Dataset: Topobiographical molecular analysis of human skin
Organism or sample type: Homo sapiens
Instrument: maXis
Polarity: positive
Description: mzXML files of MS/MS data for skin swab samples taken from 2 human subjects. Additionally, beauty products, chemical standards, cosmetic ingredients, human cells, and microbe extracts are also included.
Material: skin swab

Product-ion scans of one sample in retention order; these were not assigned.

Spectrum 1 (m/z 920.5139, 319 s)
Mass|int
677.9768|100
789.9868|97
565.9614|36
453.9453|33
321.9267|30
433.9413|28
454.9323|19
675.9763|19
319.9273|17
545.9562|17
657.9686|17
678.9747|17
563.9624|16
790.9911|14
245.9390|14
250.9078|14
339.9414|13
655.9732|13
259.9291|12
341.9291|12
411.9371|11
247.9274|10

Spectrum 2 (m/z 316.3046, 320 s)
Mass|int
149.0579|100
105.0325|31
150.0627|16
177.0891|7
255.2249|6
314.1654|5
178.0943|5
256.2410|5
106.0814|5
279.2335|5
189.1167|4
273.1659|4
148.9060|4
276.1280|4
153.0909|4
183.1307|4
235.2396|4
253.1759|4
265.2199|4
296.0940|4
314.0064|4
150.1298|3

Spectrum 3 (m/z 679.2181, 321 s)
Mass|int
365.1337|100
337.1026|50
366.1369|25
338.1061|12
367.1426|4
365.2232|3

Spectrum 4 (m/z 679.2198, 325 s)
Mass|int
365.1339|100
337.1022|61
366.1357|25
338.1045|10
367.1382|6

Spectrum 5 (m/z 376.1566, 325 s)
Mass|int
149.0582|100
105.0310|16
150.0616|12
106.0348|4

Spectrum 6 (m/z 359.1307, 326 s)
Mass|int
163.0738|100
149.0580|54
105.0317|43
164.0770|17
150.0639|11
106.0351|6
152.0447|4
295.1880|4
352.1438|4
227.0529|4
348.7235|4
140.1377|4
163.8360|4
339.2947|4
143.0690|3
357.1046|3
114.0981|3
151.0623|3
183.0311|3
280.2031|3
314.1754|3
193.0467|3

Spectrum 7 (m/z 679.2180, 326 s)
Mass|int
365.1339|100
337.1024|53
366.1378|39
338.1047|9
367.1411|5
677.4138|3
436.0947|3

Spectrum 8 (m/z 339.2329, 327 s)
Mass|int
337.1029|100

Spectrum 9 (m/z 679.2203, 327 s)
Mass|int
365.1340|100
337.1042|47
366.1358|27
338.1068|11
361.2305|5
367.1434|4
365.1820|4
676.3618|4
144.0838|3
365.2204|3

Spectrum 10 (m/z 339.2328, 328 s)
Mass|int
337.1033|100
105.0316|4
163.0736|4

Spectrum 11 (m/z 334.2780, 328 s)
Mass|int
149.0581|100
105.0328|56
150.0613|23
245.2281|7
173.1516|6
106.0357|5
332.3101|4
155.1444|4
103.0576|4
190.1078|4
165.1288|3
246.2280|3
151.0657|3
179.1758|3
183.1415|3
282.2477|3

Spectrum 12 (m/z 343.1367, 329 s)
Mass|int
163.0732|100
105.0314|54
164.0751|35
106.0349|8
219.0172|6
300.1549|6
105.0675|6
172.0076|6
117.9657|5
137.0599|5
167.0967|5
216.0380|5
183.1361|5
191.1206|5
271.2291|5
287.0132|5
341.1577|5
119.0847|5
314.9053|5
317.9964|5
327.1769|5
149.0880|4

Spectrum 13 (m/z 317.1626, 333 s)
Mass|int
149.0579|100
105.0318|40
150.0614|22
299.1649|12
280.2309|11
299.2084|10
97.1034|10
106.0336|10
251.1207|8
127.1133|8
150.1313|8
161.1143|8
261.2234|7
107.0350|7
109.0997|7
155.1031|7
91.0529|7
279.1591|7
298.2428|7
145.1142|6
151.1146|6
263.2195|6

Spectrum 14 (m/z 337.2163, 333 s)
Mass|int
317.1721|100
299.1667|57
335.2163|44
107.0823|43
335.2680|41
234.1461|39
282.2301|39
282.1600|38
173.1280|36
335.1144|36
163.0785|34
221.1014|34
326.1707|34
181.1263|33
280.2330|33
119.0825|31
165.1211|31
245.0643|31
282.2535|31
299.2565|31
335.1747|30

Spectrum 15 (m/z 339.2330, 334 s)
Mass|int
337.1026|100
337.2352|6
299.1620|5
163.0755|5
303.2281|4
277.0072|4
91.0528|3
319.2148|3

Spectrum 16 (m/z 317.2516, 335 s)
Mass|int
149.0573|100
105.0313|47
150.0620|22
281.2436|14
299.2528|10
179.1430|9
189.1631|9
121.0983|9
127.1084|8
163.1456|8
253.2495|8
263.2305|8
153.0834|7
156.1414|7
177.0883|6
165.1251|6
170.1559|6
300.1685|6
110.0999|6
125.0946|6
93.0691|5
106.0365|5

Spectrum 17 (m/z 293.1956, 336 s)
Mass|int
151.1098|100
177.1246|27
201.1083|24
267.0491|23
275.2002|21
277.2116|21
291.1937|21
133.0979|19
105.0674|18
135.9704|16
123.1124|15
249.2150|14
152.1150|14
271.1584|14
147.1185|13
149.0983|13
159.1210|13
191.1398|13
247.2078|13
250.1543|13
99.0783|13
123.0440|13

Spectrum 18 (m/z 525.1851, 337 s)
Mass|int
489.3431|100
183.0607|78
145.0974|75
469.1792|75
101.9947|69
425.2395|69
523.2830|69
97.0994|67
210.1523|67
215.1447|67
338.1128|67
342.1792|67
414.1529|67
427.9250|67
508.0025|67
205.0790|64
168.0979|61
222.1293|61
405.2915|61
409.1470|61
149.0977|58
163.1445|58

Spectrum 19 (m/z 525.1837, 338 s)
Mass|int
157.0869|100
261.1238|100
508.3658|83
338.2153|74
353.2603|74
153.0934|72
507.3129|72
314.1663|65
149.0905|63
279.0263|61
291.1881|59
523.2999|59
97.0583|57
117.0885|57
155.1073|57
297.1418|57
301.2133|57
318.1064|57
474.0930|54
131.0796|52
151.1122|52
247.1604|52

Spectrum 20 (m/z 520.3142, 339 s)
Mass|int
184.0745|100
163.0737|74
117.0911|68
507.4893|57
124.9969|54
104.1059|51
355.0375|43
363.6795|41
98.9814|38
118.9199|38
291.1542|37
312.1525|37
327.1878|37
482.3100|37
514.5121|37
222.1265|35
261.1046|35
369.1253|34
465.3417|34
105.0348|32
161.0614|32
207.0655|32

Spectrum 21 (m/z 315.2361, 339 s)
Mass|int
149.0570|100
105.0313|40
150.0602|21
313.1595|14
299.1682|10
177.0914|9
279.2317|9
298.1605|7
187.9893|6
212.0995|6
109.1018|5
123.1522|5
257.1489|5
157.0845|5
165.1595|5
261.2138|5
144.9921|5
196.0527|5
304.1327|5
95.0843|4
106.0383|4
139.0712|4

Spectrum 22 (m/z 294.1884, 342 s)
Mass|int
112.0357|100
233.2588|87
258.1287|84
98.9735|78
287.1515|78
111.0438|75
223.0598|75
252.9989|75
134.1037|72
175.1430|72
259.2094|69
151.1073|66
270.1938|66
270.1088|62
271.9155|62
123.1147|59
275.1840|59
209.1128|56

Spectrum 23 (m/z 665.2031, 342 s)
Mass|int
337.1024|100
351.1165|87
352.1216|33
338.1045|15
365.1261|10
366.1352|9
147.1162|8
353.0778|8
111.0773|8
353.1335|8
151.1073|7
169.1023|7
405.3118|7
494.7680|7
157.0920|7
415.2100|7
459.2674|7
526.2998|7
279.1227|7
281.1526|7
341.0550|7
365.2699|7

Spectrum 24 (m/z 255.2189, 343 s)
Mass|int
163.0736|100
219.2082|63
135.1150|50
149.1306|45
121.0994|31
107.0849|30
123.1161|26
117.0890|26
150.1332|25
153.1247|25
163.1460|25
237.2180|24
95.0849|23
220.2082|21
177.1636|20
167.1412|20
97.1002|18
137.1321|18
139.1079|18
181.1565|17
105.0316|16
129.0894|16

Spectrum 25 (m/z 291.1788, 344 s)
Mass|int
193.1216|100
289.0988|72
93.0712|69
212.1198|64
289.1504|64
135.0840|59
155.0999|56
247.1449|56
289.2171|56
99.0408|54
201.1100|54
165.1570|51
238.1363|51
247.2106|51
188.0166|49
272.2179|49
275.1972|49
276.1017|49
284.1911|36

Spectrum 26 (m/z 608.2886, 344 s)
Mass|int
337.1020|100
338.1013|26
279.1493|12
333.1975|11
337.1941|11
294.2022|10
273.2186|10
337.2339|9
560.8048|9
426.1136|8
460.7642|8
157.0098|7
334.2062|7
265.1488|7
366.1483|7
445.7888|7
573.3224|7
606.3221|7
291.1815|7
365.1420|7
468.2370|7
470.2181|7

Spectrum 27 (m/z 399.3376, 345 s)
Mass|int
296.2928|100
297.2962|21
298.2966|7
191.0630|3

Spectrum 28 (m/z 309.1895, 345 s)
Mass|int
193.1208|100
194.1238|20
293.2106|13
137.0966|13
275.1906|10
185.0974|9
307.1735|9
203.1052|9
291.9045|9
307.2648|9
135.1164|8
192.1391|8
215.1770|8
109.0666|8
123.0496|8
125.0903|8
183.1685|8
123.0816|7
124.0806|7
206.8826|7
247.2012|7
193.0910|7

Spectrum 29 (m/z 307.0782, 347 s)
Mass|int
291.1913|100
171.0993|34
163.0749|21
245.1855|19
292.1939|18
165.0905|12
263.1990|12
135.0778|12
105.0289|12
109.1005|10
201.1097|10
273.1799|10
153.0898|9
179.1046|8
107.0803|8
121.0126|8
180.1112|7
164.0818|7
247.2020|7
253.0685|7
197.0088|6
229.0421|6

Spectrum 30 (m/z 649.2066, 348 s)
Mass|int
337.1018|100
365.1326|87
366.1377|27
338.1048|15
367.1350|9
153.0910|4
365.2137|4
215.0166|4
647.3872|4
308.6708|4
152.0081|4
331.1840|4
149.0541|4
207.1686|4
379.1391|4
387.1519|4
511.1266|4
123.0970|3
138.0977|3
262.8778|3
387.2340|3
419.3199|3

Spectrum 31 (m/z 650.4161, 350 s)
Mass|int
337.1017|100
338.1053|16
339.1070|6
365.1309|6
647.4003|4
149.0589|4
248.0044|4
351.2416|4
399.1552|4
646.1135|4
145.0520|3
160.9907|3
244.1316|3
635.3419|3
298.0300|3
322.1974|3
337.2507|3
340.1193|3
349.1544|3
371.2521|3
573.1222|3
609.4294|3

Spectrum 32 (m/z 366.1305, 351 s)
Mass|int
243.0966|100
360.2260|56
127.0771|51
195.1740|51
137.0948|49
309.2263|49
333.2319|49
161.1270|47
163.1167|47
213.0909|47
254.8585|47
348.1854|47
105.0327|44
244.1005|42
305.9973|42
324.1130|42
327.1985|42
337.1703|42
364.2599|42

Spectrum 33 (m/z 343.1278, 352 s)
Mass|int
163.0744|100
105.0330|33
106.0356|10
164.0763|10
283.2532|8
135.1209|7
179.1385|6
109.0603|5
238.1055|5
241.2295|5
267.1564|5
327.0690|5
187.0255|5
209.1132|5
256.8811|5
272.9621|5
105.0634|4
154.0937|4
162.9516|4
257.0659|4
263.1969|4
307.2576|4

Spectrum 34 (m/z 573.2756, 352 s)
Mass|int
313.2712|100
365.1331|29
314.2698|26
337.1014|23
555.2925|19
98.9843|17
394.2395|13
537.2803|11
261.1081|10
393.2366|10
532.2089|9
335.0586|9
138.0859|9
219.1025|8
228.1642|8
232.1274|8
276.1510|8
113.0894|8
137.0948|8
245.1204|8
549.1376|8
562.3121|8

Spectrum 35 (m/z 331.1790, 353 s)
Mass|int
149.0579|100
105.0323|36
150.0617|32
313.1827|29
314.1849|11
117.0670|7
151.0672|7
209.0788|7
241.1369|7
285.2779|7
167.0736|7
97.1034|6
151.0853|6
242.1414|6
279.2352|6
297.1932|6
158.0678|6
189.1086|6
261.2202|6
315.1313|6
106.0326|5

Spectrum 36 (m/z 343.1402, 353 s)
Mass|int
163.0735|100
105.0318|37
164.0775|16
133.0834|6
318.1809|6
121.0629|5
227.0755|5
109.0644|5
147.1137|5
341.2716|5
166.0806|4
106.0410|4
326.0272|4
283.2560|4

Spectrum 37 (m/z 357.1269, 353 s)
Mass|int
163.0742|100
105.0312|33
331.1855|14
313.1771|11
332.1891|10
355.2704|10
223.1291|7
209.0529|6
97.0975|6
101.0612|6
105.0654|6
309.1564|6
314.1811|6
351.2155|6
166.0575|6
189.1140|6
209.1133|6
215.1273|6
313.3022|6
126.0974|6
316.1909|6
106.0357|5

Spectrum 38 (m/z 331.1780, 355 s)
Mass|int
149.0577|100
105.0313|40
150.0618|20
313.1817|19
97.0623|11
314.1878|10
132.9757|9
253.2234|9
149.0929|7
155.1073|6
245.1703|6
171.1196|6
251.0641|6
253.0115|6
259.2094|6
269.2468|6
295.2236|6
301.0650|6
120.9054|6
171.0104|6
167.0697|5

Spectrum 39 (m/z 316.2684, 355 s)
Mass|int
149.0578|100
106.0844|67
255.2284|34
105.0315|23
256.2319|21
107.0868|12
150.0602|10
283.1496|8
104.0612|6
152.0203|6
156.1391|6
163.0786|6
208.0681|6
254.1544|6
161.1270|6
185.0730|6
215.0224|5
237.0392|5
259.1294|5
261.1496|5
295.0242|5
117.0670|5

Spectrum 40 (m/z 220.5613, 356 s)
Mass|int
209.0630|100
105.0315|96
215.0210|47
197.0090|41
218.0648|41
178.9987|40
160.9890|22
198.0091|13
200.0605|11
205.1589|10
132.9717|10
166.9966|9
163.0710|8
192.0123|8
106.0521|8
180.0178|8
210.0677|8
212.9778|8
104.9962|7
204.9824|7
209.0271|7
165.9910|7

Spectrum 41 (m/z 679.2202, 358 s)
Mass|int
365.1323|100
337.1017|54
366.1375|25
338.1066|23
335.1606|11
471.7194|6
367.1464|6
373.1739|6
423.1693|6
406.1848|5
601.3044|5
149.0929|5
199.0399|5
248.1335|5
152.1061|5
270.1153|5
666.4402|5
167.0968|5
262.1111|5
336.1636|5
369.1292|5
599.3657|5

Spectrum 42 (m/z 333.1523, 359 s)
Mass|int
149.0583|100
105.0328|18
150.0610|10
253.2140|8
151.0658|6
331.2076|4
296.2549|4
315.1879|4
223.0728|4
106.0328|3
125.0236|3
167.0532|3
237.1341|3
291.1475|3
245.1299|3
279.9937|3
313.1813|3
107.0351|3

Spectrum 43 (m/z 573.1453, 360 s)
Mass|int
337.1060|100
365.1281|32
105.0308|25
261.1031|23
313.2776|22
95.0863|18
571.3191|18
278.1271|17
542.3151|14
145.1047|14
541.3046|14
343.1031|13
251.1523|13
266.2019|13
279.0861|13
337.1814|13
417.2542|13
463.3068|13
508.2628|13
153.0639|12
204.9795|12
215.1302|12

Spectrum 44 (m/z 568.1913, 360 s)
Mass|int
149.0577|100
341.0993|55
193.0840|48
105.0325|21
194.0889|15
342.1016|13
150.0613|11
385.1231|8
251.1216|7
277.2160|6
209.1133|6
566.3377|6
199.1243|5
366.1465|5
542.7596|5
400.1767|5
235.1147|4
365.1389|4
129.0706|4
172.0859|4
279.1957|4
367.1303|4

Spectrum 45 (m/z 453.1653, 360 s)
Mass|int
428.1769|100
141.1115|50
295.1881|47
446.1432|45
142.9882|43
113.0916|42
163.0710|40
113.1106|38
165.0880|38
183.1119|38
208.0451|38
273.1101|38
427.1237|38
163.1116|37
208.1340|37
210.1121|37
263.2292|37
409.1272|37
413.2029|37
267.1500|35
285.0564|35
132.9711|33

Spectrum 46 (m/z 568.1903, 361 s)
Mass|int
149.0576|100
193.0835|69
341.0987|48
150.0614|12
342.1028|10
105.0319|9
194.0869|8
385.1260|3

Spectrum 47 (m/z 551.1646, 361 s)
Mass|int
149.0585|100
193.0838|52
105.0307|26
341.0977|11
194.0853|9
385.1319|9
150.0596|8
106.0338|7
151.0633|5
163.0815|5
512.9935|4
283.1543|4
295.0634|4
389.1180|4
415.2098|4
97.0603|4
235.0536|4
337.0989|4
338.0946|4
343.0607|4
527.9703|4
531.2508|4

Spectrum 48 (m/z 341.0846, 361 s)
Mass|int
163.0735|100
105.0319|62
338.1073|18
164.0776|14
149.0580|13
339.1127|12
291.1338|10
126.0951|9
186.0452|8
223.1291|7
145.0568|7
297.0424|7
163.1116|7
166.1600|6
289.0918|6
311.1557|6
339.1996|6

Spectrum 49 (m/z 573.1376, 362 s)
Mass|int
365.1288|100
366.1394|40
337.0995|24
538.9913|18
119.0826|17
150.0631|17
179.1040|17
388.2339|17
411.2977|17
490.7827|17
528.9988|17
267.1598|17
559.4026|17
151.0620|16
166.0960|16
229.1565|16
280.1501|16
303.2285|16
351.1263|16
375.0852|16
419.2222|16
555.3378|16

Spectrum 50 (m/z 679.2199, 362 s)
Mass|int
365.1328|100
337.1028|59
366.1378|25
338.1049|18
367.1401|5
105.0321|4
125.0925|4
335.1680|4
336.2130|4
338.2593|3
347.1735|3

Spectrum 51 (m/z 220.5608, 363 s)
Mass|int
209.0626|100
105.0317|79
218.0658|34
160.9895|33
179.0027|30
215.0223|22
106.0354|20
163.0727|19
197.0104|17
191.0509|15
161.1002|10
181.0008|9
150.9767|9
117.0025|8
148.9886|8
164.9859|8
211.0267|8
133.0605|7
164.0754|7
164.9578|7
210.0632|7
162.1001|7

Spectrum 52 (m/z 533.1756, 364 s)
Mass|int
362.1254|100
503.1358|16
105.0324|14
399.1099|14
163.0736|13
381.0984|11
363.1280|9
504.1385|6
521.1459|4

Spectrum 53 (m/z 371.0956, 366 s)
Mass|int
163.0734|100
105.0319|93
164.0753|23
309.0963|19
165.0164|16
369.1153|15
368.1414|15
369.3534|11
106.0345|11
253.0099|11
216.0001|11
235.0033|9
310.0966|9
106.0910|8
237.0146|7
277.2524|7
367.3931|7
161.9862|7
163.0228|7
368.2244|7
218.9702|7
368.2549|7

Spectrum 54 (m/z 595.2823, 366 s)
Mass|int
177.0891|100
377.1935|76
401.2140|69
273.1663|49
111.0412|24
178.0932|24
473.2716|24
577.2980|20
201.1135|18
274.1674|16
378.1977|16
105.0297|15
101.0563|13
428.0992|12
105.0695|12
424.2179|12
417.1444|11
163.0720|11
129.0538|11
203.1363|9
403.2245|9
505.2333|9

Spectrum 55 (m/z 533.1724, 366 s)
Mass|int
362.1255|100
503.1342|14
363.1271|13
163.0735|13
399.1072|12
105.0325|9
381.0986|8
364.1233|5
504.1396|4
319.0497|4
521.1471|3

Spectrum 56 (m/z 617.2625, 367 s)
Mass|int
448.2290|100
105.0675|70
123.0396|63
199.1240|57
233.1888|56
155.1023|54
274.1690|52
378.2052|52
514.2280|50
603.4104|50
143.1046|48
596.3174|48
111.0407|46
207.1399|46
227.1773|46
228.1317|46
157.0770|44
243.1492|44
435.3228|44
614.3516|44
205.0478|43
601.3627|43

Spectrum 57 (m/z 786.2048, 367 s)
Mass|int
444.0947|100
462.1044|81
105.0314|53
445.0970|36
163.0733|34
463.1065|17
443.0825|14
215.0164|10
160.9938|9
766.8206|9
670.3464|9
322.0688|8
343.1505|8
448.0920|8
594.7842|8
608.2568|8
125.0925|8
305.1979|8
447.2001|8
731.4683|8
178.9978|8
315.1771|8

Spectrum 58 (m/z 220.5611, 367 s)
Mass|int
209.0625|100
105.0324|63
163.0733|43
218.0673|27
179.0010|18
200.0556|17
160.9900|16
197.0112|16
215.0212|9
191.0529|7
201.0532|7
210.0658|7
106.0338|7
164.0757|6
211.0548|4
212.0647|4
198.0118|3
132.9687|3
194.9719|3

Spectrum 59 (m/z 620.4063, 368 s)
Mass|int
603.4078|100
105.0328|70
133.0845|64
604.4122|59
105.0675|48
277.2115|41
617.3002|41
602.3773|34
171.1066|32
280.1632|32
454.2448|32
106.0787|31
153.0909|30
456.3617|30
211.1306|29
605.4113|27
177.1086|26
369.9087|26
452.7194|26
515.3647|26
119.0956|25
150.1215|25

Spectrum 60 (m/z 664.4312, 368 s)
Mass|int
365.1328|100
647.4362|55
105.0306|53
221.1395|48
366.1411|45
163.0761|36
367.1409|35
321.2365|34
171.1144|32
197.0840|32
233.1850|32
409.6540|32
421.3374|32
164.0753|31
209.1506|31
345.1869|31
363.6756|31
522.2526|31
655.3641|31
104.9982|30
237.1493|30
315.1983|30

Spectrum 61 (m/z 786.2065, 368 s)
Mass|int
462.1062|100
444.0937|71
463.1071|42
445.0970|21
343.1540|16
163.0734|14
197.0085|12
178.9980|11
485.1129|11
340.0726|10
105.0330|10
446.0872|9
164.0737|9
464.1032|8
215.0206|8
443.2316|8
399.1114|7
160.9882|6
233.0583|6
360.3958|6
169.0169|6
177.9961|6

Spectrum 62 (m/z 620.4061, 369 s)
Mass|int
105.0690|100
603.4049|79
133.0827|55
617.2957|52
296.6894|49
121.0606|46
604.4129|42
589.3032|40
382.8877|35
618.3414|35
177.1127|33
447.7510|33
570.8586|33
161.1284|31
148.9933|30
194.0950|30
228.1252|30
281.1490|30
368.6974|30
392.0451|30
178.1181|29
245.0768|29

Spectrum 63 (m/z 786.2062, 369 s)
Mass|int
444.0939|100
462.1028|100
105.0309|43
445.0943|30
463.1128|25
753.4349|20
163.0726|17
340.0648|17
466.1095|14
215.0232|13
322.0644|11
432.9284|11
443.2677|10
478.3098|10
614.3619|10
616.2606|10
293.1726|10
613.3521|10
252.1298|10
464.1457|10
467.3293|10
609.6157|10
